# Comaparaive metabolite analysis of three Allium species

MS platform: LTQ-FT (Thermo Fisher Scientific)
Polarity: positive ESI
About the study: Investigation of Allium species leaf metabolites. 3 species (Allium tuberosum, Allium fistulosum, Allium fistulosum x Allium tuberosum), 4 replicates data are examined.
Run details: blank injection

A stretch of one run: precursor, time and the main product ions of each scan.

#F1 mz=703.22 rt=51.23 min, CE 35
"Peak m/z","Relative intensity"
"693.50","3"
"692.56","4"
"686.87","5"
"686.13","22"
"685.30","100"
"684.48","26"
"667.74","15"
"666.93","18"
"665.59","8"
"659.53","3"
"656.46","3"
"642.59","5"
"632.32","4"
"628.73","6"
"576.80","5"
"575.66","4"
"503.21","46"
"466.14","4"
"463.26","5"
"445.93","13"
"444.90","6"
"429.95","15"
"428.98","11"
"397.07","4"
"371.86","8"
"370.79","9"
"355.01","6"
"353.14","7"
"342.17","4"
"341.27","9"
"327.02","4"
"309.12","6"
"281.04","4"
"271.30","6"
"267.02","4"
"265.13","6"

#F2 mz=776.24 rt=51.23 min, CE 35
"Peak m/z","Relative intensity"
"759.54","6"
"758.65","5"
"757.41","10"
"740.51","100"
"739.68","8"
"701.90","3"
"610.22","4"
"553.50","4"
"518.76","19"
"502.94","81"
"444.94","28"
"428.95","39"
"415.07","5"
"388.31","3"
"371.02","35"
"355.08","33"
"340.98","27"
"325.12","10"
"298.67","3"
"296.98","9"
"281.16","80"
"266.99","17"
"265.04","8"
"251.19","6"
"249.10","4"

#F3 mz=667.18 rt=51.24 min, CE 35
"Peak m/z","Relative intensity"
"658.39","13"
"650.98","23"
"650.11","25"
"649.37","85"
"648.44","100"
"638.80","13"
"635.59","12"
"634.50","17"
"631.44","18"
"630.61","17"
"625.73","21"
"621.42","20"
"620.49","14"
"617.17","12"
"610.30","13"
"609.40","14"
"607.35","15"
"606.53","11"
"579.42","14"
"575.39","19"
"574.41","48"
"573.39","14"
"567.10","19"
"565.29","14"
"519.11","22"
"501.38","13"
"500.38","20"
"499.42","24"
"497.46","17"
"428.81","22"
"384.41","17"
"341.15","22"
"325.36","14"
"324.40","13"
"311.39","40"
"295.20","12"

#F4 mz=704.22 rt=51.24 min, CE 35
"Peak m/z","Relative intensity"
"694.59","16"
"687.19","14"
"686.23","100"
"685.39","68"
"671.98","7"
"669.08","15"
"668.38","34"
"667.58","9"
"662.65","9"
"659.94","19"
"658.52","11"
"657.65","10"
"654.44","9"
"631.30","16"
"584.60","9"
"538.31","23"
"504.36","33"
"503.35","17"
"502.63","10"
"485.85","8"
"478.21","17"
"447.05","23"
"446.08","10"
"431.09","12"
"429.09","9"
"391.31","9"
"372.20","11"
"357.49","12"
"356.36","10"
"355.24","8"
"353.27","12"
"342.17","9"
"283.06","7"
"272.33","9"
"249.89","12"
"224.13","9"

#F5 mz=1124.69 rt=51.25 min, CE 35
"Peak m/z","Relative intensity"
"1106.68","27"
"1105.63","15"
"1096.75","4"
"1067.67","6"
"1066.64","100"
"1065.67","68"
"1038.71","4"
"995.56","7"
"994.53","5"

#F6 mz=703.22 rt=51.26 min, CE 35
"Peak m/z","Relative intensity"
"694.34","5"
"686.40","6"
"685.28","100"
"684.46","43"
"674.70","8"
"667.50","29"
"666.46","13"
"665.34","8"
"657.38","7"
"656.57","5"
"645.45","4"
"596.85","5"
"567.75","5"
"553.35","4"
"503.23","66"
"446.14","11"
"445.11","7"
"432.31","4"
"429.98","32"
"428.95","13"
"415.19","8"
"372.10","8"
"371.24","11"
"356.15","9"
"355.17","7"
"353.15","9"
"342.06","8"
"340.98","10"
"326.32","4"
"315.22","7"
"309.06","5"
"281.16","4"
"271.17","5"
"265.10","5"
"223.06","7"
"207.16","5"

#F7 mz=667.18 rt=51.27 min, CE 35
"Peak m/z","Relative intensity"
"650.49","12"
"649.50","93"
"648.54","100"
"638.51","8"
"635.43","9"
"631.32","22"
"625.71","11"
"624.41","8"
"623.51","21"
"621.23","20"
"620.42","21"
"610.52","24"
"609.38","9"
"607.33","19"
"575.26","30"
"574.33","36"
"573.36","16"
"560.75","10"
"554.39","8"
"553.65","9"
"527.36","16"
"518.97","11"
"501.41","15"
"499.42","8"
"480.45","8"
"473.10","18"
"444.66","23"
"443.18","10"
"429.21","12"
"426.90","10"
"414.17","8"
"341.16","19"
"325.39","28"
"324.51","13"
"312.30","17"
"311.40","56"

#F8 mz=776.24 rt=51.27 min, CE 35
"Peak m/z","Relative intensity"
"759.41","20"
"758.40","28"
"757.60","44"
"745.61","11"
"740.49","78"
"739.46","21"
"738.05","5"
"729.53","15"
"724.67","7"
"711.14","8"
"702.09","8"
"671.14","8"
"667.42","5"
"645.93","13"
"607.82","5"
"553.75","10"
"536.63","11"
"518.97","11"
"502.96","78"
"491.20","8"
"445.06","36"
"429.03","62"
"415.13","6"
"373.06","7"
"371.09","58"
"358.23","7"
"355.01","33"
"341.06","50"
"324.98","6"
"308.24","5"
"298.70","10"
"281.16","100"
"266.96","21"
"265.11","11"
"251.09","12"
"249.09","8"

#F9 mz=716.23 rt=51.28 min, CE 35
"Peak m/z","Relative intensity"
"666.71","7"
"518.86","7"
"444.90","65"
"429.01","100"
"371.00","53"
"358.36","3"
"355.04","45"
"341.02","55"
"324.98","11"
"296.96","12"
"281.15","27"
"267.06","27"
"251.12","8"
"223.04","12"
"207.16","8"

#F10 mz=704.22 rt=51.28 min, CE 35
"Peak m/z","Relative intensity"
"687.22","9"
"686.37","100"
"685.52","69"
"676.75","12"
"672.56","7"
"671.43","14"
"670.40","7"
"668.57","37"
"658.45","21"
"574.22","8"
"554.14","14"
"505.51","6"
"504.31","14"
"503.50","17"
"501.78","6"
"495.33","6"
"493.24","6"
"464.62","8"
"459.34","7"
"447.27","12"
"446.63","13"
"445.34","15"
"430.97","26"
"430.02","7"
"429.02","7"
"400.81","8"
"391.15","17"
"373.38","15"
"372.00","15"
"370.88","29"
"353.07","8"
"341.08","10"
"283.30","10"
"281.20","9"
"267.12","8"
"266.34","9"

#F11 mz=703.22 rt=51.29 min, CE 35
"Peak m/z","Relative intensity"
"686.55","21"
"685.41","100"
"684.67","71"
"672.71","6"
"671.65","8"
"667.52","64"
"666.51","12"
"665.29","6"
"657.18","5"
"576.53","8"
"573.52","5"
"537.30","5"
"519.04","6"
"503.14","55"
"490.83","5"
"476.70","6"
"446.05","28"
"445.15","15"
"429.98","45"
"429.04","22"
"427.14","5"
"409.42","5"
"372.00","25"
"370.85","13"
"359.98","6"
"356.10","19"
"355.20","13"
"342.12","21"
"341.26","15"
"309.10","11"
"297.14","6"
"281.20","7"
"267.18","7"
"265.11","12"
"224.20","7"
"223.12","7"

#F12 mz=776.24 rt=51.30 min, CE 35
"Peak m/z","Relative intensity"
"759.54","44"
"758.60","42"
"757.64","69"
"753.71","8"
"743.98","10"
"740.47","100"
"739.22","38"
"730.44","13"
"729.56","17"
"716.79","11"
"715.61","21"
"712.83","9"
"702.45","16"
"701.62","16"
"684.67","14"
"663.93","11"
"661.14","11"
"645.31","9"
"631.38","10"
"562.85","10"
"554.31","8"
"523.63","15"
"518.77","16"
"502.88","73"
"453.64","22"
"444.82","32"
"429.09","26"
"399.37","8"
"370.98","44"
"355.10","26"
"324.96","30"
"296.60","11"
"281.16","94"
"267.14","30"
"251.18","11"
"249.22","11"

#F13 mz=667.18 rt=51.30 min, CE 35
"Peak m/z","Relative intensity"
"658.17","22"
"655.14","8"
"651.56","13"
"650.62","18"
"649.53","65"
"648.46","100"
"638.59","10"
"635.42","22"
"634.39","11"
"631.40","23"
"630.73","18"
"622.61","11"
"621.32","13"
"620.55","18"
"610.22","18"
"609.35","8"
"607.48","12"
"579.55","14"
"575.30","31"
"574.25","17"
"573.42","14"
"554.41","18"
"553.30","12"
"501.53","22"
"499.98","18"
"444.75","11"
"440.37","9"
"430.42","8"
"428.71","14"
"415.27","9"
"414.29","10"
"341.13","25"
"325.20","22"
"324.36","11"
"311.30","37"
"309.42","8"

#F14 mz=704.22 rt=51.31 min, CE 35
"Peak m/z","Relative intensity"
"704.57","7"
"694.96","15"
"692.02","6"
"691.02","8"
"688.60","6"
"687.36","13"
"686.38","100"
"685.59","43"
"675.96","19"
"668.48","21"
"667.66","19"
"658.57","7"
"657.47","5"
"643.54","15"
"629.49","5"
"625.66","10"
"605.60","6"
"591.01","6"
"577.65","7"
"565.42","10"
"535.77","7"
"518.91","5"
"504.31","15"
"503.33","10"
"501.87","7"
"488.53","6"
"480.92","5"
"447.05","9"
"445.20","5"
"431.22","10"
"429.26","10"
"376.34","6"
"370.89","8"
"355.30","6"
"341.99","6"
"340.95","13"

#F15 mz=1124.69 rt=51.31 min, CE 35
"Peak m/z","Relative intensity"
"1106.72","29"
"1105.70","9"
"1096.68","4"
"1067.75","7"
"1066.66","100"
"1065.64","43"
"1038.76","4"
"995.66","9"
"994.59","4"

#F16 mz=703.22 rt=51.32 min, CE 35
"Peak m/z","Relative intensity"
"686.38","9"
"685.38","66"
"684.58","28"
"674.24","10"
"667.58","53"
"666.43","86"
"657.02","6"
"651.36","6"
"519.90","8"
"519.06","9"
"504.19","13"
"503.06","36"
"485.05","6"
"463.44","6"
"461.53","6"
"445.96","66"
"444.91","85"
"430.10","100"
"428.98","98"
"411.41","6"
"372.06","26"
"370.97","63"
"360.13","6"
"356.12","33"
"355.03","26"
"341.93","13"
"341.12","25"
"297.95","6"
"296.88","21"
"282.18","12"
"281.17","32"
"268.03","10"
"267.06","27"
"265.18","9"
"223.08","30"
"207.10","15"

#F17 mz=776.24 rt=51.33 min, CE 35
"Peak m/z","Relative intensity"
"766.75","13"
"759.66","15"
"758.49","45"
"757.42","28"
"753.47","12"
"748.56","7"
"740.45","93"
"739.27","23"
"735.51","8"
"732.58","9"
"729.80","13"
"718.00","11"
"701.92","26"
"679.48","7"
"662.39","12"
"660.48","10"
"646.52","7"
"645.54","19"
"523.61","10"
"518.77","22"
"505.19","8"
"502.92","44"
"444.97","23"
"439.20","7"
"428.99","47"
"415.17","7"
"370.99","51"
"355.02","34"
"341.06","26"
"325.13","16"
"297.01","7"
"284.96","8"
"281.13","100"
"267.06","31"
"251.02","12"
"249.17","9"

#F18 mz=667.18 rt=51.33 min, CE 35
"Peak m/z","Relative intensity"
"658.63","8"
"651.64","11"
"650.40","10"
"649.42","91"
"648.43","100"
"638.68","9"
"637.40","7"
"635.35","10"
"634.30","11"
"631.29","42"
"625.41","8"
"624.42","8"
"621.13","28"
"611.56","13"
"610.62","16"
"607.37","25"
"603.27","14"
"579.71","8"
"575.38","29"
"574.35","39"
"568.38","9"
"553.71","15"
"544.25","7"
"519.08","7"
"501.31","7"
"499.72","13"
"466.29","10"
"444.35","9"
"428.97","34"
"400.23","9"
"373.38","9"
"358.22","7"
"342.77","8"
"341.08","24"
"324.87","17"
"311.40","52"

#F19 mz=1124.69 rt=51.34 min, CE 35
"Peak m/z","Relative intensity"
"1106.65","24"
"1105.62","14"
"1096.63","4"
"1067.63","6"
"1066.64","100"
"1065.65","63"
"1038.69","4"
"1037.84","3"
"995.61","7"
"994.66","5"

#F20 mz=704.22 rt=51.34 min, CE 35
"Peak m/z","Relative intensity"
"695.39","6"
"688.41","7"
"686.56","57"
"685.70","100"
"673.68","11"
"668.59","53"
"667.64","14"
"663.07","6"
"659.32","10"
"657.56","6"
"647.03","12"
"617.00","8"
"615.62","11"
"548.43","6"
"538.92","6"
"504.17","20"
"503.31","10"
"491.21","6"
"447.04","16"
"444.90","11"
"431.04","46"
"430.03","15"
"429.07","9"
"383.07","6"
"373.22","11"
"372.40","19"
"371.08","27"
"357.14","10"
"343.09","6"
"341.25","12"
"332.29","8"
"327.27","5"
"283.19","6"
"281.22","6"
"265.07","5"
"251.13","6"

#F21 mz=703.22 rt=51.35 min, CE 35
"Peak m/z","Relative intensity"
"686.45","15"
"685.55","86"
"684.66","100"
"683.23","11"
"667.62","60"
"666.92","81"
"665.20","13"
"657.40","10"
"654.49","9"
"520.21","14"
"519.58","13"
"504.24","12"
"503.31","79"
"449.78","9"
"446.04","89"
"444.94","71"
"430.01","87"
"429.04","79"
"372.07","19"
"371.00","85"
"358.96","10"
"356.17","24"
"355.03","42"
"353.24","8"
"342.19","8"
"340.78","27"
"325.03","9"
"315.24","9"
"314.54","17"
"309.16","18"
"297.11","12"
"281.21","20"
"268.24","8"
"267.09","25"
"224.17","18"
"207.14","15"

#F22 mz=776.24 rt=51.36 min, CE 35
"Peak m/z","Relative intensity"
"759.10","5"
"758.28","4"
"740.51","100"
"739.47","8"
"729.44","3"
"726.55","3"
"518.77","18"
"503.01","58"
"502.40","17"
"445.00","36"
"429.04","44"
"414.98","4"
"388.61","7"
"371.02","38"
"354.97","27"
"341.05","23"
"325.07","10"
"298.87","5"
"297.04","10"
"281.07","79"
"267.13","14"
"265.10","10"
"250.99","6"
"249.12","5"
"223.08","3"

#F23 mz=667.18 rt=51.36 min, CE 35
"Peak m/z","Relative intensity"
"651.08","33"
"649.52","98"
"648.56","100"
"639.51","8"
"638.75","9"
"636.37","10"
"635.73","14"
"634.46","9"
"631.30","14"
"625.18","19"
"621.36","42"
"610.38","9"
"609.58","9"
"607.36","11"
"603.57","8"
"579.44","9"
"575.34","18"
"574.38","32"
"573.25","10"
"540.57","10"
"518.96","18"
"514.61","8"
"513.34","10"
"501.12","11"
"500.41","9"
"443.40","15"
"429.16","20"
"415.24","9"
"414.08","9"
"399.48","13"
"341.09","42"
"338.53","12"
"325.37","15"
"324.59","14"
"311.37","69"
"283.33","10"

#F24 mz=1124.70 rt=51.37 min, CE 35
"Peak m/z","Relative intensity"
"1106.63","24"
"1105.62","12"
"1096.62","4"
"1067.64","8"
"1066.59","100"
"1065.61","56"
"1038.67","4"
"995.52","7"
"994.55","5"

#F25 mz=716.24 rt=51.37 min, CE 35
"Peak m/z","Relative intensity"
"666.40","8"
"518.90","7"
"444.90","67"
"428.99","100"
"370.97","59"
"358.79","4"
"355.05","49"
"341.06","51"
"325.13","12"
"297.02","13"
"281.09","22"
"267.03","24"
"251.02","9"
"223.06","10"
"207.12","6"

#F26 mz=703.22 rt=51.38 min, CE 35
"Peak m/z","Relative intensity"
"685.35","100"
"684.46","39"
"667.60","43"
"666.87","26"
"665.35","7"
"651.29","5"
"645.40","5"
"597.35","7"
"591.34","7"
"556.83","6"
"553.98","7"
"549.98","9"
"524.80","7"
"504.23","11"
"503.21","65"
"445.94","27"
"445.06","34"
"430.03","43"
"428.95","46"
"415.16","8"
"372.12","21"
"371.14","23"
"356.16","19"
"355.13","13"
"353.19","8"
"342.06","21"
"341.03","18"
"314.88","12"
"298.22","6"
"297.34","6"
"282.15","9"
"281.11","16"
"268.08","5"
"267.09","11"
"251.33","10"
"223.14","12"

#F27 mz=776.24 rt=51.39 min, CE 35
"Peak m/z","Relative intensity"
"759.54","3"
"758.56","7"
"757.60","8"
"740.71","86"
"739.92","33"
"558.99","5"
"553.43","6"
"519.04","11"
"506.50","3"
"502.88","79"
"444.90","32"
"429.07","42"
"414.94","4"
"388.60","5"
"371.05","50"
"358.57","4"
"355.10","37"
"341.17","28"
"325.08","17"
"298.56","5"
"297.01","14"
"281.17","100"
"269.12","3"
"266.97","16"
"265.17","4"
"251.09","5"
"249.13","6"
"223.22","3"

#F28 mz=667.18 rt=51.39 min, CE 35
"Peak m/z","Relative intensity"
"651.28","16"
"650.28","17"
"649.43","100"
"648.42","97"
"639.66","11"
"638.55","16"
"636.66","10"
"635.30","23"
"634.61","23"
"631.03","19"
"625.20","11"
"621.31","42"
"620.25","27"
"610.31","11"
"609.47","10"
"607.30","11"
"597.90","10"
"593.66","11"
"577.73","13"
"575.33","16"
"574.41","28"
"573.29","12"
"569.56","11"
"501.36","18"
"500.32","16"
"499.22","14"
"444.53","16"
"438.79","10"
"429.12","13"
"426.32","9"
"415.61","9"
"414.98","11"
"362.23","10"
"341.02","26"
"325.39","11"
"311.45","45"

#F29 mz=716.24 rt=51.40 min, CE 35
"Peak m/z","Relative intensity"
"666.34","5"
"518.80","5"
"502.96","3"
"444.92","61"
"428.97","100"
"371.03","58"
"355.14","49"
"341.06","50"
"325.09","10"
"296.99","13"
"281.18","25"
"267.06","24"
"250.98","10"
"223.11","9"
"207.15","6"

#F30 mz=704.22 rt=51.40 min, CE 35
"Peak m/z","Relative intensity"
"687.58","11"
"686.85","59"
"686.23","73"
"685.39","100"
"675.04","15"
"672.98","11"
"671.35","13"
"667.89","27"
"665.48","17"
"662.65","16"
"660.58","12"
"659.59","15"
"658.57","20"
"645.33","12"
"644.12","13"
"642.42","13"
"633.23","11"
"562.60","11"
"522.39","11"
"519.33","14"
"505.77","11"
"504.40","32"
"503.56","34"
"480.57","10"
"447.01","16"
"445.72","16"
"439.00","15"
"436.83","9"
"431.10","12"
"430.12","21"
"403.50","10"
"373.36","19"
"327.59","13"
"282.30","12"
"280.95","11"
"269.15","10"

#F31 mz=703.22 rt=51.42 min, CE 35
"Peak m/z","Relative intensity"
"702.85","5"
"694.04","5"
"685.89","37"
"685.28","80"
"684.57","69"
"671.47","9"
"667.53","27"
"666.81","25"
"665.60","5"
"656.48","6"
"641.39","8"
"608.36","5"
"601.66","7"
"596.96","5"
"506.19","5"
"504.38","10"
"503.35","100"
"446.06","25"
"445.21","36"
"432.26","5"
"429.93","36"
"429.02","20"
"423.14","6"
"396.97","6"
"372.03","19"
"371.20","27"
"356.04","11"
"355.18","9"
"342.01","11"
"341.04","8"
"309.05","6"
"296.90","8"
"280.99","9"
"265.18","7"
"223.03","10"
"207.27","6"

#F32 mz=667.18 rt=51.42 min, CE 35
"Peak m/z","Relative intensity"
"651.35","29"
"650.24","21"
"649.42","93"
"648.60","100"
"639.46","17"
"635.66","26"
"634.34","10"
"631.41","45"
"629.01","17"
"623.10","26"
"621.49","27"
"620.69","17"
"610.67","13"
"609.81","10"
"608.98","9"
"606.39","15"
"603.21","16"
"594.49","12"
"580.18","10"
"579.25","13"
"575.44","36"
"574.39","38"
"573.37","29"
"554.34","10"
"504.51","12"
"501.41","16"
"500.44","23"
"456.17","15"
"443.26","14"
"428.96","13"
"384.13","10"
"340.98","38"
"339.47","10"
"325.37","17"
"312.34","13"
"311.28","50"

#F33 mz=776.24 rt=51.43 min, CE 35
"Peak m/z","Relative intensity"
"776.04","8"
"760.36","15"
"759.53","50"
"758.56","57"
"757.44","50"
"747.33","8"
"740.54","100"
"739.19","15"
"730.65","18"
"729.84","18"
"715.03","9"
"702.86","9"
"702.12","50"
"700.89","8"
"688.47","10"
"646.64","8"
"645.47","29"
"631.48","9"
"612.20","9"
"577.30","8"
"553.58","37"
"521.45","12"
"506.36","10"
"502.77","67"
"445.22","33"
"429.01","43"
"400.97","9"
"370.89","38"
"355.10","20"
"341.19","16"
"333.28","10"
"325.29","9"
"297.14","9"
"281.14","52"
"264.69","10"
"251.04","19"

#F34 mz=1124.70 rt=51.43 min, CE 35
"Peak m/z","Relative intensity"
"1106.71","21"
"1105.83","12"
"1096.67","3"
"1067.70","6"
"1066.64","100"
"1065.66","42"
"1038.69","4"
"995.70","6"
"994.69","4"

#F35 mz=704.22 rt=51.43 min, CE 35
"Peak m/z","Relative intensity"
"695.39","8"
"688.33","9"
"687.29","10"
"686.40","100"
"685.57","53"
"672.57","7"
"671.22","12"
"668.86","14"
"668.16","27"
"667.23","12"
"661.57","8"
"659.82","11"
"658.50","11"
"643.66","19"
"606.09","9"
"538.64","11"
"520.93","11"
"504.16","44"
"503.13","16"
"480.96","8"
"479.58","7"
"475.44","8"
"447.23","13"
"445.98","7"
"445.06","12"
"430.94","13"
"416.41","7"
"415.37","9"
"373.01","7"
"371.05","8"
"368.65","9"
"354.25","11"
"341.12","12"
"316.25","8"
"282.80","10"
"221.23","9"

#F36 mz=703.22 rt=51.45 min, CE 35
"Peak m/z","Relative intensity"
"687.33","7"
"685.71","81"
"685.08","49"
"684.40","38"
"675.15","8"
"671.60","11"
"667.66","48"
"666.89","17"
"664.74","8"
"610.45","7"
"593.06","13"
"553.36","7"
"519.87","8"
"504.26","8"
"503.26","100"
"463.45","8"
"458.96","12"
"445.92","24"
"444.82","23"
"431.42","11"
"430.10","53"
"429.09","12"
"371.76","20"
"370.56","7"
"356.12","12"
"355.08","10"
"353.05","11"
"342.08","11"
"341.05","10"
"324.91","8"
"296.89","8"
"267.33","15"
"265.14","19"
"245.23","7"
"222.94","10"
"221.24","7"

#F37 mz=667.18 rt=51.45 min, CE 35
"Peak m/z","Relative intensity"
"651.30","13"
"650.39","27"
"649.40","100"
"648.48","96"
"635.53","10"
"634.81","8"
"631.20","18"
"624.40","13"
"621.37","50"
"620.68","14"
"609.59","17"
"596.88","9"
"592.59","9"
"579.24","11"
"577.44","8"
"575.33","20"
"574.29","30"
"553.43","13"
"525.27","7"
"510.54","8"
"500.37","11"
"499.77","9"
"499.05","11"
"445.02","8"
"444.31","15"
"443.14","10"
"429.04","30"
"414.38","10"
"399.14","12"
"341.08","16"
"325.39","23"
"324.69","21"
"312.44","10"
"311.39","49"
"309.44","9"
"281.18","9"

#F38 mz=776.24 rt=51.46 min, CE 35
"Peak m/z","Relative intensity"
"767.65","12"
"759.31","14"
"758.30","30"
"757.34","28"
"747.80","13"
"745.77","8"
"740.64","86"
"739.61","18"
"729.46","9"
"710.64","7"
"702.67","8"
"701.68","12"
"688.05","6"
"631.43","5"
"619.36","5"
"578.89","5"
"519.01","17"
"513.94","5"
"502.86","81"
"489.05","5"
"463.25","6"
"455.40","6"
"445.01","33"
"429.07","52"
"403.25","5"
"388.46","9"
"370.98","39"
"355.12","33"
"341.11","17"
"336.95","5"
"325.05","16"
"296.74","9"
"281.04","100"
"267.05","14"
"265.05","6"
"248.99","13"

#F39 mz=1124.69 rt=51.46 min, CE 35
"Peak m/z","Relative intensity"
"1106.68","24"
"1105.65","10"
"1096.78","4"
"1067.62","7"
"1066.64","100"
"1065.73","49"
"1038.66","4"
"995.64","7"
"994.50","4"

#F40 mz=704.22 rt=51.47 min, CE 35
"Peak m/z","Relative intensity"
"704.13","11"
"694.82","8"
"687.37","12"
"686.36","96"
"685.48","100"
"675.47","12"
"673.62","6"
"667.27","13"
"666.58","14"
"661.80","9"
"658.07","14"
"657.21","12"
"651.76","7"
"642.94","22"
"642.00","8"
"631.61","12"
"589.74","7"
"587.46","12"
"562.10","8"
"557.65","10"
"547.41","7"
"538.08","13"
"504.27","19"
"503.29","29"
"501.52","7"
"478.55","16"
"469.10","9"
"448.43","6"
"446.97","10"
"431.38","10"
"430.69","9"
"429.36","7"
"415.15","6"
"309.15","16"
"299.25","6"
"223.08","6"
